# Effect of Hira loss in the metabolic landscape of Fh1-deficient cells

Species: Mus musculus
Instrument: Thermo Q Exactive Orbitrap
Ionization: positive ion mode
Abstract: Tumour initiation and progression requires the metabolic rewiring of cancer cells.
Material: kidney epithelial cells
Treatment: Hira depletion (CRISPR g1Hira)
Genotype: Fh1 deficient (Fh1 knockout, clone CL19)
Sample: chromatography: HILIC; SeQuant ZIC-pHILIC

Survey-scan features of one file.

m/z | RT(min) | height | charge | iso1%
143.081 | 15.56 | 1.9e6 | - | -
136.062 | 15.56 | 5.3e5 | - | -
710.075 | 15.56 | 4.0e5 | - | -
243.137 | 15.56 | 3.9e5 | - | -
205.143 | 15.56 | 3.9e5 | - | -
155.081 | 15.56 | 2.2e5 | - | -
164.067 | 15.59 | 3.3e5 | - | -
98.983 | 15.63 | 4.0e5 | - | -
212.063 | 15.63 | 2.5e5 | - | -
831.193 | 15.65 | 3.2e5 | - | -
88.076 | 15.69 | 1.7e6 | - | -
212.078 | 15.69 | 5.0e5 | - | -
247.226 | 15.69 | 2.1e5 | - | -
279.159 | 15.71 | 8.8e5 | - | -
831.111 | 15.71 | 4.5e5 | - | -
358.049 | 15.71 | 2.7e5 | - | -
190.050 | 15.71 | 2.1e5 | - | -
578.273 | 15.73 | 2.3e5 | - | -
714.639 | 15.75 | 2.1e5 | - | -
151.032 | 15.79 | 2.2e5 | - | -
212.014 | 15.79 | 2.2e5 | - | -
346.031 | 15.81 | 8.3e5 | - | -
257.152 | 15.81 | 6.7e5 | - | -
617.821 | 15.83 | 6.1e5 | - | -
212.112 | 15.83 | 5.2e5 | - | -
276.195 | 15.85 | 1.1e6 | - | -
332.005 | 15.85 | 5.9e5 | - | -
372.065 | 15.85 | 4.0e5 | - | -
621.318 | 15.85 | 2.7e5 | - | -
262.143 | 15.85 | 2.3e5 | - | -
199.108 | 15.85 | 2.2e5 | - | -
173.092 | 15.85 | 2.2e5 | - | -
79.021 | 15.87 | 2.3e6 | - | -
241.154 | 15.87 | 1.0e6 | - | -
299.162 | 15.87 | 2.1e5 | - | -
710.219 | 15.89 | 3.4e5 | - | -
617.696 | 15.89 | 2.7e5 | - | -
709.789 | 15.89 | 2.5e5 | - | -
217.107 | 15.95 | 4.4e5 | - | -
831.194 | 15.95 | 2.7e5 | - | -
212.117 | 15.95 | 2.4e5 | - | -
136.022 | 15.97 | 5.0e5 | - | -
830.944 | 15.99 | 3.0e5 | 3 | 88
354.035 | 15.99 | 2.1e5 | - | -
709.933 | 16.00 | 3.9e5 | - | -
212.112 | 16.02 | 4.4e5 | - | -
288.225 | 16.02 | 3.6e5 | - | -
328.011 | 16.04 | 1.7e6 | - | -
332.999 | 16.04 | 6.1e5 | - | -
830.860 | 16.04 | 2.9e5 | - | -
218.102 | 16.04 | 2.8e5 | - | -
170.081 | 16.04 | 2.1e5 | - | -
124.087 | 16.06 | 2.3e6 | - | -
188.958 | 16.06 | 2.2e5 | - | -
257.932 | 16.08 | 9.5e5 | - | -
212.131 | 16.08 | 3.2e5 | - | -
262.888 | 16.08 | 2.2e5 | - | -
621.568 | 16.10 | 3.0e5 | - | -
212.071 | 16.10 | 2.2e5 | - | -
831.111 | 16.12 | 3.0e5 | - | -
709.932 | 16.12 | 2.9e5 | - | -
212.115 | 16.12 | 2.7e5 | - | -
714.724 | 16.14 | 2.5e5 | - | -
212.127 | 16.16 | 2.5e5 | - | -
220.182 | 16.16 | 2.4e5 | - | -
212.081 | 16.18 | 7.6e5 | - | -
354.925 | 16.18 | 4.2e5 | - | -
337.898 | 16.20 | 1.3e6 | - | -
111.055 | 16.20 | 4.8e5 | - | -
102.128 | 16.22 | 1.4e6 | - | -
114.091 | 16.22 | 1.3e6 | - | -
111.117 | 16.22 | 9.9e5 | 1 | 6
126.055 | 16.22 | 9.3e5 | - | -
198.124 | 16.22 | 3.2e5 | - | -
342.854 | 16.22 | 3.2e5 | - | -
102.055 | 16.22 | 2.9e5 | - | -
86.096 | 16.22 | 2.6e5 | - | -
91.054 | 16.22 | 2.5e5 | - | -
105.066 | 16.22 | 2.1e5 | - | -
827.919 | 16.24 | 2.2e5 | - | -
323.174 | 16.32 | 5.0e5 | - | -
447.159 | 16.34 | 2.8e5 | - | -
88.076 | 16.36 | 1.8e6 | - | -
374.062 | 16.36 | 4.4e5 | - | -
271.143 | 16.36 | 2.9e5 | - | -
388.253 | 16.36 | 2.4e5 | - | -
251.000 | 16.38 | 1.5e6 | - | -
300.194 | 16.38 | 6.1e5 | - | -
139.018 | 16.38 | 2.7e5 | - | -
142.097 | 16.38 | 2.1e5 | - | -
149.023 | 16.40 | 1.0e6 | - | -
218.186 | 16.40 | 9.0e5 | - | -
212.109 | 16.40 | 8.8e5 | - | -
158.154 | 16.40 | 4.8e5 | - | -
212.078 | 16.40 | 4.3e5 | - | -
291.640 | 16.40 | 3.9e5 | - | -
149.071 | 16.40 | 3.9e5 | - | -
123.040 | 16.40 | 3.8e5 | - | -
143.040 | 16.40 | 3.7e5 | - | -
202.180 | 16.40 | 2.8e5 | - | -
169.097 | 16.40 | 2.8e5 | - | -
158.096 | 16.40 | 2.2e5 | - | -
462.145 | 16.40 | 2.2e5 | - | -
183.101 | 16.40 | 2.2e5 | - | -
188.092 | 16.40 | 2.1e5 | - | -
287.221 | 16.42 | 1.8e6 | - | -
98.983 | 16.42 | 6.5e5 | - | -
253.179 | 16.42 | 2.8e5 | - | -
223.096 | 16.42 | 2.6e5 | - | -
332.185 | 16.44 | 3.0e5 | - | -
141.113 | 16.44 | 2.5e5 | - | -
212.118 | 16.44 | 2.4e5 | - | -
305.251 | 16.46 | 9.7e5 | 1 | 13
252.048 | 16.46 | 5.5e5 | - | -
193.095 | 16.46 | 3.1e5 | - | -
421.173 | 16.46 | 3.1e5 | - | -
348.028 | 16.46 | 3.0e5 | - | -
212.074 | 16.46 | 2.3e5 | - | -
90.091 | 16.47 | 2.0e6 | - | -
143.081 | 16.47 | 1.8e6 | - | -
136.112 | 16.47 | 1.8e6 | - | -
89.107 | 16.47 | 1.6e6 | - | -
118.086 | 16.47 | 1.1e6 | - | -
88.112 | 16.47 | 6.8e5 | - | -
461.138 | 16.47 | 5.0e5 | - | -
128.082 | 16.47 | 3.6e5 | - | -
126.103 | 16.47 | 3.3e5 | - | -
99.055 | 16.47 | 2.9e5 | - | -
97.040 | 16.47 | 2.5e5 | - | -
236.081 | 16.47 | 2.2e5 | - | -
706.224 | 16.47 | 2.1e5 | - | -
114.091 | 16.49 | 1.3e6 | - | -
72.081 | 16.49 | 9.8e5 | - | -
446.167 | 16.49 | 6.4e5 | - | -
617.822 | 16.49 | 2.6e5 | - | -
236.112 | 16.49 | 2.2e5 | - | -
656.251 | 16.51 | 8.4e5 | 1 | 39
406.189 | 16.51 | 7.2e5 | 2 | 36
212.081 | 16.51 | 7.1e5 | - | -
262.907 | 16.51 | 3.2e5 | - | -
550.707 | 16.51 | 2.2e5 | - | -
236.073 | 16.53 | 1.3e6 | - | -
339.620 | 16.53 | 6.7e5 | 2 | 36
216.066 | 16.53 | 4.4e5 | - | -
235.080 | 16.55 | 2.1e6 | - | -
275.103 | 16.55 | 9.8e5 | 1 | 12
172.133 | 16.55 | 2.2e5 | - | -
88.076 | 16.57 | 1.9e6 | - | -
136.112 | 16.57 | 1.4e6 | - | -
467.146 | 16.57 | 2.1e5 | - | -
405.199 | 16.59 | 1.3e6 | 1 | 23
582.272 | 16.61 | 2.5e5 | - | -
142.948 | 16.63 | 8.4e5 | - | -
136.087 | 16.63 | 3.2e5 | - | -
140.971 | 16.63 | 2.7e5 | - | -
243.120 | 16.63 | 2.6e5 | - | -
106.971 | 16.65 | 1.7e6 | - | -
215.125 | 16.65 | 8.0e5 | - | -
296.051 | 16.65 | 7.6e5 | - | -
204.922 | 16.65 | 3.5e5 | - | -
352.984 | 16.65 | 2.4e5 | - | -
164.930 | 16.67 | 1.1e6 | - | -
226.904 | 16.67 | 7.0e5 | - | -
273.167 | 16.67 | 4.6e5 | - | -
362.023 | 16.67 | 3.2e5 | - | -
199.094 | 16.67 | 2.5e5 | - | -
256.059 | 16.69 | 1.7e6 | - | -
252.025 | 16.69 | 1.2e6 | - | -
186.912 | 16.69 | 5.6e5 | - | -
208.001 | 16.69 | 4.5e5 | - | -
266.897 | 16.69 | 4.1e5 | - | -
173.078 | 16.69 | 2.6e5 | - | -
128.942 | 16.69 | 2.6e5 | - | -
227.125 | 16.69 | 2.5e5 | - | -
317.997 | 16.69 | 2.2e5 | - | -
309.203 | 16.71 | 1.4e6 | 1 | 21
229.141 | 16.71 | 7.6e5 | - | -
147.998 | 16.71 | 7.3e5 | - | -
350.987 | 16.71 | 7.1e5 | - | -
236.933 | 16.71 | 2.5e5 | - | -
166.975 | 16.73 | 1.4e6 | - | -
253.059 | 16.73 | 1.3e6 | - | -
157.083 | 16.73 | 7.9e5 | - | -
621.855 | 16.73 | 4.4e5 | - | -
171.099 | 16.73 | 2.5e5 | - | -
601.846 | 16.75 | 1.1e6 | - | -
104.008 | 16.75 | 1.0e6 | - | -
128.945 | 16.75 | 7.7e5 | - | -
747.829 | 16.75 | 6.7e5 | - | -
186.957 | 16.75 | 6.2e5 | - | -
590.855 | 16.75 | 5.9e5 | - | -
801.312 | 16.75 | 5.4e5 | - | -
142.967 | 16.75 | 5.3e5 | - | -
488.842 | 16.75 | 3.3e5 | - | -
254.932 | 16.75 | 3.3e5 | - | -
398.885 | 16.77 | 2.3e6 | - | -
760.793 | 16.77 | 2.2e6 | - | -
782.774 | 16.77 | 2.1e6 | - | -
769.811 | 16.77 | 1.6e6 | 1 | 10
612.837 | 16.77 | 9.3e5 | - | -
